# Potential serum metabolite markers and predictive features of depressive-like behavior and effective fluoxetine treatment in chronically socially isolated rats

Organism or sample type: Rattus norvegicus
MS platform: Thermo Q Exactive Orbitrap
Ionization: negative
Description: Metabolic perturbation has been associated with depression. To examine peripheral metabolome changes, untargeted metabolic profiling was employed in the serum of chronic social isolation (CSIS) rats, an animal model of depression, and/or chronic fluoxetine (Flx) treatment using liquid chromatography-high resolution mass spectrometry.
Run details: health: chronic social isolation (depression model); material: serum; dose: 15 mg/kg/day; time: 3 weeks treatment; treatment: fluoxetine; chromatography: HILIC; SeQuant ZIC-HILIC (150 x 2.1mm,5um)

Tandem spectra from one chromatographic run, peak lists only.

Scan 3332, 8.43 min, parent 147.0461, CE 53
{54.5438, 77}|{64.6426, 60}|{65.2065, 69}|{69.6477, 62}
{87.0095, 100}|{93.2849, 63}|{97.4220, 64}|{116.8244, 90}
{124.4055, 69}

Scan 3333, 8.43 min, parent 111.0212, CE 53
{50.2422, 9}|{51.8162, 10}|{52.0106, 10}|{54.7870, 11}
{55.7167, 10}|{91.9106, 12}|{98.5156, 11}|{111.0214, 100}

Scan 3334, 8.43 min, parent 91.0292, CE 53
{50.7551, 19}|{50.9540, 18}|{53.7287, 22}|{72.3197, 25}
{91.0297, 100}

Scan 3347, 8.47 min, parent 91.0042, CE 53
{66.2217, 98}|{66.2668, 100}|{82.2832, 97}|{84.3590, 84}

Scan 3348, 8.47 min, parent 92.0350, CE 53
{50.9363, 6}|{59.0568, 6}|{78.9090, 6}|{92.0352, 100}

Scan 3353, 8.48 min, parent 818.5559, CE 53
{60.0575, 6}|{61.9883, 33}|{78.9594, 100}|{124.0950, 8}
{133.8426, 10}|{255.2331, 28}|{256.2378, 16}|{277.2170, 13}
{278.2200, 11}|{295.2298, 10}|{296.2327, 9}|{660.6024, 9}
{759.5428, 54}

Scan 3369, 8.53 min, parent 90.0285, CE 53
{52.0145, 3}|{60.6146, 3}|{67.5901, 3}|{72.0177, 5}
{75.1422, 3}|{84.6494, 4}|{90.0286, 100}

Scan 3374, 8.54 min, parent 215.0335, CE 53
{63.2982, 91}|{63.4308, 78}|{190.9027, 100}

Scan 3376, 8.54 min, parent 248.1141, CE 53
{53.5446, 76}|{56.2938, 85}|{69.2690, 85}|{72.9613, 90}
{83.1970, 96}|{214.6327, 100}|{229.4028, 99}

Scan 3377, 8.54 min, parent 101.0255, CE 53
{53.0351, 61}|{53.6410, 58}|{55.0186, 91}|{55.1290, 64}
{57.3490, 77}|{66.7104, 67}|{69.5068, 71}|{78.1262, 77}
{90.7417, 100}

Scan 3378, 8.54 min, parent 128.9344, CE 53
{53.7452, 36}|{56.1352, 38}|{57.6418, 43}|{59.9532, 34}
{63.2663, 40}|{84.9439, 100}|{87.3842, 42}|{101.3614, 48}

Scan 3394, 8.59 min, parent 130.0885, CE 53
{53.1874, 1}|{60.2851, 1}|{63.8529, 1}|{64.4351, 1}
{81.7104, 1}|{88.5557, 1}|{89.4891, 1}|{91.9740, 2}
{94.7405, 2}|{97.7698, 2}|{98.8316, 1}|{112.5839, 2}
{122.3773, 2}|{130.0886, 100}

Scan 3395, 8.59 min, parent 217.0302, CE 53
{58.0551, 81}|{76.0022, 87}|{78.9843, 84}|{86.8879, 83}
{91.9740, 100}|{208.1557, 88}|{217.0287, 95}

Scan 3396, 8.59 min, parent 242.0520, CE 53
{61.9884, 100}|{77.0528, 45}|{109.8736, 52}|{192.9451, 47}
{211.0184, 64}|{236.0557, 48}

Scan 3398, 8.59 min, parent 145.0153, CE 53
{59.5974, 48}|{62.7571, 51}|{101.0257, 100}|{117.7962, 59}

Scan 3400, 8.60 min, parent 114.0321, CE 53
{59.0250, 10}|{71.0251, 24}|{86.9041, 2}|{97.0054, 3}
{114.0324, 100}

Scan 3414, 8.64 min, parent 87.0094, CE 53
{61.8494, 19}|{78.3223, 27}|{80.8812, 20}|{87.0093, 100}

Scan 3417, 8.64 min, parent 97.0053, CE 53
{96.9613, 1}|{97.0053, 100}

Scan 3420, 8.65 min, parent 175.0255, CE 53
{65.7408, 16}|{69.0349, 20}|{70.6322, 15}|{73.8463, 18}
{82.8846, 21}|{87.0094, 100}|{101.1710, 16}|{101.3663, 17}
{114.4119, 16}

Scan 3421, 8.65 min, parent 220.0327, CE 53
{54.2887, 31}|{61.4325, 30}|{61.9883, 100}|{104.2109, 31}
{126.8287, 30}|{139.4564, 31}|{159.3340, 30}

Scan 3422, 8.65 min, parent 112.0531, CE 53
{55.8748, 2}|{57.8807, 2}|{61.6376, 2}|{63.8450, 3}
{80.5169, 2}|{104.1605, 3}|{112.0532, 100}

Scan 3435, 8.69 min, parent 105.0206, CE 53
{59.0137, 21}|{72.9933, 39}|{75.0090, 36}|{105.0204, 100}

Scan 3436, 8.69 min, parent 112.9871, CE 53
{68.9958, 100}|{84.0224, 3}|{85.0301, 10}|{91.9741, 5}
{112.9868, 5}

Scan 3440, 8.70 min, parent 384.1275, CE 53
{91.9741, 68}|{97.0051, 79}|{157.0381, 100}|{280.0984, 73}

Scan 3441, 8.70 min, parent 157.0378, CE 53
{53.0267, 72}|{99.0099, 85}|{131.8994, 95}|{154.9960, 100}

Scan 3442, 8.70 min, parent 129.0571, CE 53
{51.1466, 24}|{51.5737, 23}|{54.2006, 23}|{54.4123, 25}
{84.9438, 100}|{91.9733, 28}

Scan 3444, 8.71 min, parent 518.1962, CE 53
{91.9733, 100}|{91.9782, 62}|{226.1755, 44}|{250.1561, 43}
{294.2340, 53}|{295.1955, 48}|{379.3036, 45}

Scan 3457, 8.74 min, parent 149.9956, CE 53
{51.0778, 74}|{52.0917, 83}|{52.5806, 75}|{58.0404, 76}
{67.0304, 85}|{91.1626, 100}

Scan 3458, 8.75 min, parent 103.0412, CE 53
{57.0344, 62}|{59.0136, 92}|{73.0297, 33}|{91.9765, 96}
{103.0412, 100}

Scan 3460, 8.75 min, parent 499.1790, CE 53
{55.0442, 32}|{91.9746, 40}|{96.8932, 36}|{120.9196, 37}
{126.0979, 35}|{206.1315, 33}|{272.0882, 100}|{309.1450, 37}
{350.4073, 36}|{380.1869, 38}|{404.8038, 38}

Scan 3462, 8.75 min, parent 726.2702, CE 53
{58.0287, 42}|{79.0239, 50}|{93.0462, 61}|{106.0851, 49}
{131.0096, 46}|{272.0885, 100}

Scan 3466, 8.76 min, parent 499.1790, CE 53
{62.9179, 33}|{68.9992, 34}|{91.9743, 100}|{177.1315, 41}
{272.3074, 49}

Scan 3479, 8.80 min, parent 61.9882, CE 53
{61.9883, 100}

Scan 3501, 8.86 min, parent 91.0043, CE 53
{64.8264, 100}

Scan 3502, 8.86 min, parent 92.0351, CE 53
{59.4456, 5}|{73.4831, 5}|{92.0353, 100}

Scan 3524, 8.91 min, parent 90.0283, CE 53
{50.9037, 3}|{56.6159, 3}|{60.5342, 4}|{83.6634, 3}
{86.1445, 3}|{90.0284, 100}

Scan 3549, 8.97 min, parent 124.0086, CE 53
{79.9577, 100}|{124.0086, 49}

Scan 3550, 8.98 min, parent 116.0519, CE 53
{50.9858, 1}|{55.0374, 1}|{88.9560, 1}|{91.9718, 2}
{91.9764, 3}|{116.0520, 100}

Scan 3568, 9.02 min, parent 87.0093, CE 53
{63.3067, 30}|{64.2833, 31}|{87.0096, 100}

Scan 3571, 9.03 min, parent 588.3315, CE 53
{59.0136, 10}|{78.9594, 77}|{91.9752, 5}|{152.9971, 6}
{168.0437, 4}|{303.2324, 5}|{304.2372, 9}|{528.3087, 9}
{529.3135, 100}

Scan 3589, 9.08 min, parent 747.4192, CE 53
{78.9594, 100}|{91.9769, 8}|{168.0440, 4}|{687.5482, 4}

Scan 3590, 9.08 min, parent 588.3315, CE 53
{59.0136, 6}|{78.9593, 100}|{80.9637, 3}|{91.9750, 6}
{152.9969, 4}|{168.0445, 4}|{224.0687, 4}|{305.2491, 17}
{529.3107, 5}|{530.3213, 69}

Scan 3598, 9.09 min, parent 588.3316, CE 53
{59.0136, 4}|{78.9594, 100}|{80.9637, 6}|{91.9714, 3}
{91.9772, 4}|{152.9974, 4}|{168.0439, 3}|{224.0700, 3}
{305.2492, 17}|{529.3111, 4}|{530.3203, 67}

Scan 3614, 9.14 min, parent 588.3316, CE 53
{59.0136, 4}|{78.9594, 100}|{80.9637, 7}|{91.9761, 6}
{152.9970, 4}|{305.2497, 16}|{528.3078, 3}|{530.3208, 62}

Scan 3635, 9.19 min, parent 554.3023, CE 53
{78.9594, 100}|{152.9969, 5}|{168.0445, 5}|{224.0706, 6}
{269.2487, 49}|{279.2330, 35}|{494.3253, 30}|{504.3107, 32}
{554.2969, 11}

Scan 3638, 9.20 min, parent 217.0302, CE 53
{91.9735, 100}|{92.8215, 36}|{107.6995, 37}|{118.6265, 32}
{148.9218, 39}|{150.3874, 43}|{199.3054, 36}

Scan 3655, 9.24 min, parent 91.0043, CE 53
{50.3051, 92}|{78.0433, 100}

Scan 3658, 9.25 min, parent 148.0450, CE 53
{69.9182, 37}|{91.9733, 100}|{91.9782, 55}|{118.9917, 45}
{131.0378, 48}|{139.0131, 51}

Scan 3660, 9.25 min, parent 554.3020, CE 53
{67.9298, 3}|{78.9594, 100}|{91.9744, 3}|{118.0056, 3}
{168.0442, 5}|{224.0692, 4}|{270.2530, 7}|{279.2329, 20}
{280.2365, 40}|{338.4073, 4}|{495.3336, 4}|{505.3135, 45}

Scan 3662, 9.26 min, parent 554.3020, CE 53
{78.9594, 100}|{91.9756, 4}|{152.9968, 3}|{168.0436, 5}
{224.0705, 5}|{279.2332, 36}|{281.2486, 33}|{504.3104, 30}
{506.3233, 25}

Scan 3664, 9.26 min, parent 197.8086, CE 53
{91.9726, 4}|{139.0901, 4}|{150.9946, 4}|{160.8433, 30}
{162.8403, 100}|{197.8087, 47}

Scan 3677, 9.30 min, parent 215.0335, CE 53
{58.0624, 33}|{96.0592, 37}|{107.0540, 50}|{211.8730, 48}
{215.0333, 100}

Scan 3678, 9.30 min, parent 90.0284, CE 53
{53.9927, 3}|{62.5626, 3}|{71.5726, 4}|{72.0174, 7}
{90.0284, 100}

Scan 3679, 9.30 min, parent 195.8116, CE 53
{160.8433, 100}|{195.8118, 34}

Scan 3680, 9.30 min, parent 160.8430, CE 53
{94.9982, 1}|{96.2876, 1}|{105.0381, 1}|{160.8433, 100}

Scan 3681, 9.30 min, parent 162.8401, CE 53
{79.0824, 1}|{113.9089, 1}|{162.8404, 100}

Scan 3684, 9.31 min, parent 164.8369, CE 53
{73.8891, 3}|{73.9669, 3}|{91.9759, 8}|{164.8371, 100}

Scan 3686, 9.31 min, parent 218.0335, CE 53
{53.4640, 68}|{61.1068, 63}|{63.5683, 65}|{68.2512, 80}
{75.4349, 77}|{75.8114, 69}|{84.5754, 73}|{125.3636, 86}
{131.0029, 100}

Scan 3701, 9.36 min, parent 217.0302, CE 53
{52.6740, 34}|{53.8773, 29}|{58.6278, 33}|{79.2666, 37}
{79.7400, 35}|{86.3196, 39}|{91.9727, 100}|{91.9781, 52}
{99.5792, 34}|{119.3214, 38}

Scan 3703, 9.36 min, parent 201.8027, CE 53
{69.8939, 14}|{164.8371, 100}|{166.8345, 43}|{201.8026, 43}

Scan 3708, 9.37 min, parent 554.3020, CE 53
{78.9594, 100}|{91.9744, 8}|{152.9967, 4}|{168.0447, 5}
{224.0698, 4}|{279.2332, 32}|{281.2487, 48}|{472.7931, 3}
{504.3088, 27}|{506.3242, 23}

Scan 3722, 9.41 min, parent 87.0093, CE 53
{59.0138, 16}|{69.6186, 15}|{72.6067, 15}|{73.0192, 16}
{87.0094, 100}

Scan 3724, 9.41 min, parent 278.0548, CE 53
{57.6444, 68}|{64.3155, 100}|{64.6816, 91}|{101.8415, 88}
{120.4793, 97}|{137.6914, 87}|{194.8635, 88}

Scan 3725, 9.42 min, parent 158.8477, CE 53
{50.9774, 4}|{73.9038, 5}|{88.9116, 5}|{158.8478, 100}

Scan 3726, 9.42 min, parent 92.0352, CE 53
{62.6900, 7}|{92.0353, 100}

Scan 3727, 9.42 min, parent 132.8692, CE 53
{71.0138, 5}|{90.9025, 5}|{91.9738, 11}|{115.0051, 16}
{132.8690, 100}

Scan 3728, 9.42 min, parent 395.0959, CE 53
{215.0332, 100}|{286.0532, 12}|{350.1672, 13}|{359.3716, 14}

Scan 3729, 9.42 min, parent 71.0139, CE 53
{57.9036, 11}|{71.0140, 100}

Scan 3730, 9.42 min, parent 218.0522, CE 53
{51.1535, 79}|{52.9250, 81}|{62.9818, 74}|{71.7954, 80}
{72.2138, 89}|{73.2226, 88}|{79.6994, 82}|{102.9498, 88}
{121.4326, 86}|{147.6449, 100}

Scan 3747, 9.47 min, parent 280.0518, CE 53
{131.6692, 92}|{181.6888, 90}|{188.5482, 100}|{238.8010, 93}

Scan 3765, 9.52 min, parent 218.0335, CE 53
{58.9750, 69}|{66.7835, 99}|{76.1555, 80}|{76.2827, 80}
{79.3254, 80}|{85.8231, 80}|{91.2084, 100}|{91.7140, 84}
{107.3079, 92}|{126.8962, 83}|{140.7302, 87}|{162.3557, 89}

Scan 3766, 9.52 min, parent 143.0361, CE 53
{69.0345, 56}|{71.0140, 100}|{85.0298, 60}|{91.9729, 50}
{91.9777, 37}|{97.0302, 34}|{122.9777, 27}|{143.0367, 33}

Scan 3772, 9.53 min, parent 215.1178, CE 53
{59.0139, 52}|{70.0250, 44}|{91.9745, 100}|{110.0743, 38}
{113.1553, 41}|{185.8522, 42}|{200.7947, 41}

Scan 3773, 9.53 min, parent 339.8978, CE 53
{58.1881, 85}|{86.8544, 100}|{139.9641, 87}|{149.5230, 100}
{164.2695, 100}|{312.2041, 99}

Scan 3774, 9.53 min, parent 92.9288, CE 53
{52.0784, 29}|{52.4715, 31}|{58.0972, 36}|{67.0602, 39}
{92.9289, 100}

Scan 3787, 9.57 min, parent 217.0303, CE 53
{59.0137, 26}|{77.7418, 22}|{91.9732, 41}|{110.3157, 25}
{217.0302, 100}

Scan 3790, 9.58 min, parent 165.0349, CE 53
{79.9577, 96}|{80.9658, 10}|{106.9821, 13}|{124.0089, 3}
{165.0349, 100}

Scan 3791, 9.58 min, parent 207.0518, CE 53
{67.3104, 87}|{102.3835, 88}|{179.1421, 100}|{195.9375, 100}

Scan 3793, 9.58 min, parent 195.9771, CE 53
{70.9463, 3}|{160.8433, 100}

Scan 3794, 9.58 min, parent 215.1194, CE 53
{54.7018, 63}|{56.3150, 75}|{59.0136, 100}|{67.1549, 72}
{67.5756, 60}|{87.8218, 63}

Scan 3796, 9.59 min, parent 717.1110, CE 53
{73.0747, 34}|{73.9808, 30}|{91.9715, 57}|{91.9775, 100}
{265.0264, 43}|{277.8594, 35}|{291.2202, 35}

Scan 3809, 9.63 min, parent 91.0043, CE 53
{55.5857, 81}|{65.5662, 82}|{85.2028, 100}

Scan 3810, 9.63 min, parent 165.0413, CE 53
{79.9577, 100}|{80.9657, 12}|{106.9822, 12}|{124.0087, 6}

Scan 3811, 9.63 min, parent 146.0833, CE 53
{57.0345, 74}|{67.0696, 10}|{83.0882, 10}|{107.8448, 11}
{126.0571, 22}|{146.0837, 100}

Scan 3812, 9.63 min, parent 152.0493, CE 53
{53.0693, 72}|{59.0117, 69}|{60.1065, 90}|{65.5829, 78}
{74.0106, 100}|{93.3350, 84}|{116.2218, 81}

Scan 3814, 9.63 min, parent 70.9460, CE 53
{55.0511, 100}

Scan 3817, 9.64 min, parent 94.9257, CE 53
{55.8087, 13}|{56.4324, 12}|{66.9394, 14}|{69.4465, 17}
{94.9258, 100}

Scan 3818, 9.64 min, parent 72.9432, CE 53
{56.7087, 90}|{60.7289, 92}|{66.6773, 91}|{71.3094, 100}

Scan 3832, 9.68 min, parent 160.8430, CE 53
{59.0137, 1}|{71.0139, 1}|{73.0296, 1}|{85.0299, 1}
{160.8434, 100}

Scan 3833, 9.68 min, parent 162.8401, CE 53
{162.8403, 100}

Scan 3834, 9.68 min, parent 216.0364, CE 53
{55.0317, 28}|{91.9734, 34}|{173.1479, 34}|{216.0370, 100}
